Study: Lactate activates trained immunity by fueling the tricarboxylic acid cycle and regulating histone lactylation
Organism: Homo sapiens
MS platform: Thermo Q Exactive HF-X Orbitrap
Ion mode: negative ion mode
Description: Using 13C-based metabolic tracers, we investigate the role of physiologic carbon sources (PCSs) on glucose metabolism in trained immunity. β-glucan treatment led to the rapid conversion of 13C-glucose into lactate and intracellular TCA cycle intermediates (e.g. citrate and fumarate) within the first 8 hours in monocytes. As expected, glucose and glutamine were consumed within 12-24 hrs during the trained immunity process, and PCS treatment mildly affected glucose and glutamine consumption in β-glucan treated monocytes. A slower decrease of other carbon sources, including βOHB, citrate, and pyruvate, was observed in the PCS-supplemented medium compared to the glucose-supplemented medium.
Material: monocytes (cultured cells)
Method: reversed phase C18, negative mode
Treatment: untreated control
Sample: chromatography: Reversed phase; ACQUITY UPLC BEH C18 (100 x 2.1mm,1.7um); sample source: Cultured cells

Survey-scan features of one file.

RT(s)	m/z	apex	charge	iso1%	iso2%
342	119.035	3.3e4	-	-	-
342	145.051	1.5e4	-	-	-
342	111.020	5.5e4	-	-	-
342	102.949	2.7e4	-	-	-
342	124.008	3.1e4	-	-	-
342	84.991	2.2e4	-	-	-
342	140.987	1.4e4	-	-	-
343	146.966	8.6e4	-	-	-
343	88.041	5.0e4	-	-	-
343	128.036	2.6e4	-	-	-
343	87.009	2.5e4	-	-	-
343	71.014	1.0e4	-	-	-
343	122.025	5.2e4	-	-	-
343	124.041	4.5e4	-	-	-
343	129.976	3.9e4	-	-	-
343	104.954	1.8e4	-	-	-
343	149.036	1.3e4	-	-	-
344	130.984	8.2e3	-	-	-
344	76.970	1.1e4	-	-	-
344	151.062	6.2e3	-	-	-
345	146.966	7.8e4	-	-	-
345	116.072	3.4e4	-	-	-
345	108.997	3.7e4	-	-	-
345	146.939	1.1e5	-	-	-
347	112.052	1.3e5	-	-	-
347	138.988	4.6e4	-	-	-
347	110.976	4.1e4	-	-	-
347	116.072	3.3e4	-	-	-
347	129.020	1.6e4	-	-	-
347	127.015	3.2e4	-	-	-
348	101.025	3.4e4	-	-	-
348	126.031	3.2e4	-	-	-
348	124.008	3.0e4	-	-	-
348	150.002	1.8e4	-	-	-
348	115.040	1.2e4	-	-	-
348	75.009	1.1e5	-	-	-
348	124.041	4.0e4	-	-	-
348	140.987	1.6e4	-	-	-
348	94.981	3.8e4	-	-	-
349	84.991	2.4e4	-	-	-
349	108.997	4.0e4	-	-	-
349	119.035	3.5e4	-	-	-
350	129.976	4.7e4	-	-	-
350	119.947	3.7e4	-	-	-
350	71.014	1.1e4	-	-	-
350	146.966	1.1e5	-	-	-
350	111.020	6.0e4	-	-	-
350	124.041	4.4e4	-	-	-
350	127.015	3.5e4	-	-	-
350	142.051	2.6e4	-	-	-
350	134.048	2.6e4	-	-	-
350	129.020	1.6e4	-	-	-
350	102.949	2.7e4	-	-	-
350	96.970	2.5e4	-	-	-
350	140.987	1.3e4	-	-	-
351	138.988	4.7e4	-	-	-
351	119.947	3.2e4	-	-	-
352	122.025	5.1e4	-	-	-
352	110.976	4.2e4	-	-	-
352	147.030	1.1e4	-	-	-
352	71.014	1.0e4	-	-	-
352	75.009	1.1e5	-	-	-
352	90.028	1.4e4	-	-	-
352	127.077	4.9e3	-	-	-
352	88.041	5.1e4	-	-	-
353	140.987	1.2e4	-	-	-
354	121.030	4.2e4	-	-	-
354	135.032	5.1e3	-	-	-
355	88.041	5.4e4	-	-	-
355	111.020	5.2e4	-	-	-
355	87.009	2.3e4	1	5	-
355	121.030	5.0e4	1	7	-
355	119.035	3.4e4	-	-	-
355	108.997	4.2e4	-	-	-
355	132.982	5.1e3	-	-	-
355	140.987	1.3e4	-	-	-
356	112.052	1.4e5	-	-	-
356	146.966	1.0e5	-	-	-
356	122.025	5.4e4	-	-	-
356	102.949	2.4e4	-	-	-
356	124.041	4.3e4	-	-	-
357	75.009	1.1e5	-	-	-
357	94.981	3.6e4	-	-	-
357	133.015	9.1e3	-	-	-
357	85.030	7.4e3	-	-	-
357	71.014	9.0e3	-	-	-
358	119.035	3.4e4	-	-	-
358	115.004	6.6e3	-	-	-
359	112.052	1.3e5	-	-	-
359	111.020	6.4e4	-	-	-
359	138.988	4.6e4	-	-	-
359	135.032	5.0e3	-	-	-
359	75.009	1.1e5	-	-	-
359	96.960	3.3e4	-	-	-
360	84.991	2.4e4	-	-	-
360	129.020	1.5e4	-	-	-
360	71.014	9.8e3	-	-	-
360	102.949	2.3e4	-	-	-
361	124.041	4.4e4	-	-	-
361	146.966	1.1e5	-	-	-
